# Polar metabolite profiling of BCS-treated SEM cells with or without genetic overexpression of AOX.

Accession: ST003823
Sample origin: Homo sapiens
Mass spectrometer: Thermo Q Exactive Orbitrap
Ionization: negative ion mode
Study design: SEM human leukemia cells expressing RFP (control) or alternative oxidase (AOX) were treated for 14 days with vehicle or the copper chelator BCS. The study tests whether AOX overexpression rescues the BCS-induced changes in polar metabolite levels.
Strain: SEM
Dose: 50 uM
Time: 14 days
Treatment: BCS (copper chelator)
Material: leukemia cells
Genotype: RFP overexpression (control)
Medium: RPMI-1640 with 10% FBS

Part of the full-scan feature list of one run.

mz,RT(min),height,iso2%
394.965,0.12,6.0e5,8
257.981,0.12,1.2e5,-
306.985,0.12,6.3e4,-
89.024,0.15,5.4e5,-
166.054,0.31,4.5e5,-
166.054,0.38,4.4e5,-
75.009,0.45,1.1e6,-
166.054,0.62,4.8e5,-
93.019,0.64,7.9e4,-
89.024,0.67,5.9e5,-
138.020,0.67,3.7e5,-
101.061,0.67,3.0e5,-
99.009,0.79,1.2e5,-
116.928,0.81,3.3e5,-
194.906,0.88,5.1e5,-
272.883,0.88,1.9e5,-
195.906,0.90,8.3e4,-
166.054,0.97,4.9e5,-
166.054,1.10,4.8e5,-
167.038,1.13,5.9e4,-
115.076,1.31,6.9e5,-
166.054,1.36,4.6e5,-
93.019,1.49,6.8e4,-
166.054,1.54,4.7e5,-
865.509,1.72,2.7e5,-
867.523,1.72,2.1e5,-
773.539,1.72,1.5e5,-
819.522,1.72,1.5e5,-
647.249,1.72,8.3e4,-
870.541,1.72,7.0e4,-
594.380,1.72,6.1e4,-
465.304,1.74,1.8e5,-
484.305,1.75,1.0e6,4
810.533,1.75,8.5e5,-
834.533,1.75,7.0e5,-
838.567,1.75,7.0e5,-
747.521,1.75,6.9e5,-
884.543,1.75,5.9e5,-
837.555,1.75,4.4e5,-
775.556,1.75,3.5e5,-
